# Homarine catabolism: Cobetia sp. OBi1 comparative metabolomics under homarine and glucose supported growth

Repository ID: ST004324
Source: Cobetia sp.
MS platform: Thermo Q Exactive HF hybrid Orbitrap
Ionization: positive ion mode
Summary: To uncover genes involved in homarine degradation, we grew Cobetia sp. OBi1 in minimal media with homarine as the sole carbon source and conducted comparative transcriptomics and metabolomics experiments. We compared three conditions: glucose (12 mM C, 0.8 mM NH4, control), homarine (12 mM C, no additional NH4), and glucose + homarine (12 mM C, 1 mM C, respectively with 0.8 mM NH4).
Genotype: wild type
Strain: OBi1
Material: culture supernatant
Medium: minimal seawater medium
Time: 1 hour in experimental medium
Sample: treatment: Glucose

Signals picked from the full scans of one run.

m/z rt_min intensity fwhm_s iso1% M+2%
182.166 8.98 7.0e4 162 - -
418.153 8.98 6.6e4 17 - -
140.127 8.98 3.0e4 32 - -
117.103 8.98 2.0e4 14 - -
119.090 8.98 1.8e4 18 - -
71.069 8.98 1.8e4 8 - -
76.104 9.00 1.4e5 14 - -
60.058 9.00 1.2e5 17 - -
399.191 9.00 5.8e4 14 - -
213.045 9.00 4.3e4 11 - -
72.045 9.00 2.9e4 36 - -
128.107 9.00 2.3e4 57 - -
286.249 9.00 1.9e4 22 - -
431.149 9.01 4.9e4 12 - -
120.096 9.01 4.7e4 16 - -
372.089 9.01 4.5e4 15 - -
199.049 9.01 3.5e4 17 - -
124.112 9.01 3.4e4 16 - -
164.141 9.01 2.9e4 16 - -
131.082 9.01 2.9e4 43 - -
201.092 9.01 2.9e4 17 - -
475.298 9.01 2.7e4 21 - -
138.103 9.01 2.1e4 13 - -
105.068 9.01 2.0e4 5 - -
186.953 9.01 1.9e4 18 - -
202.217 9.01 1.9e4 12 - -
495.203 9.01 1.8e4 9 - -
75.097 9.03 4.1e4 16 - -
216.096 9.03 4.0e4 21 - -
176.092 9.03 3.9e4 81 - -
140.057 9.03 3.4e4 43 - -
101.080 9.03 2.6e4 25 - -
251.223 9.03 2.6e4 16 - -
201.160 9.03 2.5e4 18 - -
407.050 9.03 2.2e4 27 - -
177.036 9.03 1.9e4 17 - -
360.207 9.04 8.3e4 15 - -
210.197 9.04 3.6e4 92 - -
63.064 9.04 3.0e4 84 - -
511.069 9.04 2.5e4 17 - -
